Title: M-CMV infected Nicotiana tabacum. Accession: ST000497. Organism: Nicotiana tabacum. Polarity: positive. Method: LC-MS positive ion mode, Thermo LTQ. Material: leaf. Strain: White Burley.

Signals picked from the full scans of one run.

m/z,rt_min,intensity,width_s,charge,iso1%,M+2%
187.2,5.83,1.0e4,18,-,-,-
846.7,5.83,2.8e4,5,1,77,-
825.9,5.83,2.0e4,5,-,-,-
929.8,5.83,1.8e4,9,-,-,-
191.2,5.83,9.9e3,11,-,-,-
930.5,5.84,3.0e4,7,-,-,-
904.4,5.84,2.5e4,6,-,-,-
591.8,5.84,1.4e4,9,-,-,-
714.5,5.85,3.5e4,4,-,-,-
833.9,5.85,1.7e4,3,-,-,-
228.2,5.86,5.2e4,2,1,21,-
408.3,5.86,2.6e4,3,1,29,-
360.2,5.86,2.5e4,5,1,36,-
742.5,5.86,2.2e4,11,-,-,-
366.5,5.86,2.1e4,3,-,-,-
244.3,5.86,1.9e4,2,-,-,-
873.0,5.86,1.0e4,5,-,-,-
756.0,5.86,3.4e4,2,-,-,-
587.7,5.86,1.7e4,4,1,36,-
367.5,5.86,1.4e4,4,-,-,-
954.8,5.86,1.2e4,8,-,-,-
975.3,5.86,1.2e4,5,-,-,-
365.5,5.86,1.1e4,7,-,-,-
982.3,5.86,1.1e4,3,-,-,-
469.6,5.87,3.3e4,3,1,43,-
838.8,5.87,2.7e4,7,1,65,-
671.7,5.87,2.2e4,2,-,-,-
667.5,5.87,2.0e4,2,-,-,-
915.7,5.88,4.2e4,5,-,-,-
938.5,5.88,2.2e4,7,-,-,-
869.8,5.88,1.9e4,7,-,-,-
322.5,5.88,1.6e4,2,-,-,-
834.0,5.88,1.6e4,6,-,-,-
209.2,5.88,1.5e4,19,-,-,-
518.5,5.88,1.1e4,4,-,-,-
760.9,5.88,1.0e4,7,-,-,-
740.6,5.89,3.2e4,4,1,40,-
776.9,5.89,3.2e4,3,-,-,-
951.9,5.89,2.3e4,5,1,69,-
915.1,5.89,2.3e4,8,-,-,-
